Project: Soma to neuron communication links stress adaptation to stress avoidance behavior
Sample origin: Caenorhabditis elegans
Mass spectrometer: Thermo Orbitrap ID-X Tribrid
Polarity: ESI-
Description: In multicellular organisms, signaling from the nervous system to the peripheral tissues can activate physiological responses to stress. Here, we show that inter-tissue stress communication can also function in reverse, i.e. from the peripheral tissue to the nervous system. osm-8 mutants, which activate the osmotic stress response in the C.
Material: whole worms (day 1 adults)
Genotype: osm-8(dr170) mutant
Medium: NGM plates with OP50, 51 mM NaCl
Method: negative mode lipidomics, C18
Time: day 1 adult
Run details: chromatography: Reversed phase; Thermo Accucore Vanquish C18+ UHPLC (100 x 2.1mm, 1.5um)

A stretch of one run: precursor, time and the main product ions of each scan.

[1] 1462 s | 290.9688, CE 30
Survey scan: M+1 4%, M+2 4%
59.0139 [13] 61.9883 [100] 79.9585 [4] 114.0646 [4] 127.0015 [15] 165.8834 [5]

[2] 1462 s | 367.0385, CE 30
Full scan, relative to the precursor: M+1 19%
52.9731 [7] 59.0137 [12] 121.0295 [100] 136.9780 [8] 141.0170 [15] 148.8303 [7] 203.0328 [45] 259.1939 [7] 284.2689 [16]

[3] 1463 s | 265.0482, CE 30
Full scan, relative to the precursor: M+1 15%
121.0291 [100] 146.7209 [9]

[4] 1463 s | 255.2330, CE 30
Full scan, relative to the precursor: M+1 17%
255.1629 [1] 255.2046 [3] 255.2330 [100] 255.3037 [1]

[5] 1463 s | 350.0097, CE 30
59.0139 [65] 90.5386 [18] 121.0292 [100]

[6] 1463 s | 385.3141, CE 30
115.8762 [38] 291.0837 [35] 369.2835 [100] 385.3173 [49]

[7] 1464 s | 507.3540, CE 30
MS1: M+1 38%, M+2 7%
59.0138 [100] 160.9397 [20] 178.9884 [46] 225.8364 [23] 432.0313 [19]

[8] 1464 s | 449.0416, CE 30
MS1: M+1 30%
93.8590 [14] 121.0294 [85] 140.8291 [13] 141.0170 [32] 203.0323 [100] 280.3099 [14] 374.6908 [15]

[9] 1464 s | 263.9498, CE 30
51.9747 [88] 61.6755 [94] 74.8546 [87] 123.5468 [99] 180.8042 [100]

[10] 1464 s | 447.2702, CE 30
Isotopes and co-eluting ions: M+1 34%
118.9698 [45] 119.9469 [50] 141.0173 [54] 170.9746 [24] 177.9419 [25] 243.1660 [24] 256.1998 [23] 283.2657 [100] 365.2672 [74]

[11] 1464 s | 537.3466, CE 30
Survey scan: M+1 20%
59.0139 [100] 141.0170 [62] 146.9658 [61] 159.9659 [51] 477.3272 [60]

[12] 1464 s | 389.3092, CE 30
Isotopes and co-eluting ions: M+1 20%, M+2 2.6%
59.0139 [100] 61.9883 [2] 143.9913 [6]

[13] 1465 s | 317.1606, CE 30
59.0139 [100] 146.9661 [30] 234.9774 [30] 235.9755 [62] 317.1590 [20]

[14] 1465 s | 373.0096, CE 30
59.0139 [31] 61.9881 [100] 127.0010 [38] 141.0175 [36] 224.8145 [17] 362.2139 [18]

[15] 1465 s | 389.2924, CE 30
59.0138 [100] 61.9885 [2] 143.9911 [5]

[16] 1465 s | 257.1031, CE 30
112.9845 [100] 113.0453 [87] 123.0169 [92]

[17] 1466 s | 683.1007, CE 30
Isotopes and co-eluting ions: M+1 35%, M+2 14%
77.8986 [78] 90.1139 [87] 97.9873 [100] 121.1405 [90] 478.7222 [80]

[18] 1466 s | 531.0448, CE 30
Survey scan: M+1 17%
100.6007 [19] 109.4192 [22] 129.2837 [24] 141.0170 [38] 163.7010 [18] 203.0326 [100]

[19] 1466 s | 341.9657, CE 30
50.0527 [14] 61.9884 [20] 64.9352 [15] 112.9853 [100] 119.9475 [28] 135.8979 [15] 198.9633 [14] 281.1003 [14]

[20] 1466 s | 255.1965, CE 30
255.2049 [2] 255.2330 [100]

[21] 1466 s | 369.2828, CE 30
59.0140 [70] 61.9884 [43] 78.0393 [22] 84.9494 [22] 87.9094 [22] 99.0089 [35] 119.9467 [29] 141.0170 [33] 146.9665 [31] 165.9977 [19] 180.0394 [22] 275.0718 [18] 287.9967 [23] 369.2826 [100]

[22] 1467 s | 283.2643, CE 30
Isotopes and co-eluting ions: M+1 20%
118.9694 [1] 119.9468 [1] 283.2642 [100]

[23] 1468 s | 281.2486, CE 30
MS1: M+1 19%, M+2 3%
116.9724 [7] 281.2487 [100]

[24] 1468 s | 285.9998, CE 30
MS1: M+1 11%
59.0138 [100] 78.0972 [13] 85.0748 [11] 121.0299 [25] 122.0340 [13] 161.0997 [13] 188.8837 [15] 256.2634 [13]

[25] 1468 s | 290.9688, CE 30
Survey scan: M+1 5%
59.0140 [14] 61.9883 [100] 127.0013 [10] 141.0170 [8] 163.8496 [4] 184.9563 [6]

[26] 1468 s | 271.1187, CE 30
88.7699 [96] 128.2672 [98] 271.1188 [100]

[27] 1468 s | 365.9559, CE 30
59.0139 [11] 59.9882 [4] 119.9472 [23] 134.1362 [5] 159.9375 [4] 179.7875 [5] 238.7466 [4] 283.2642 [100] 283.3016 [8] 284.2674 [26]

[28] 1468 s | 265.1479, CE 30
52.9860 [8] 54.0768 [8] 121.0296 [100] 148.8570 [9] 265.1469 [41]

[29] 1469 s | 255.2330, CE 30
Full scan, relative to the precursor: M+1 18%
255.1619 [1] 255.2330 [100] 255.2869 [1] 255.3040 [1]

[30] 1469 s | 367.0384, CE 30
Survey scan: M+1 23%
59.0139 [19] 121.0294 [100] 141.0173 [12] 164.9909 [8] 203.0324 [57] 284.2698 [22] 308.9702 [21]
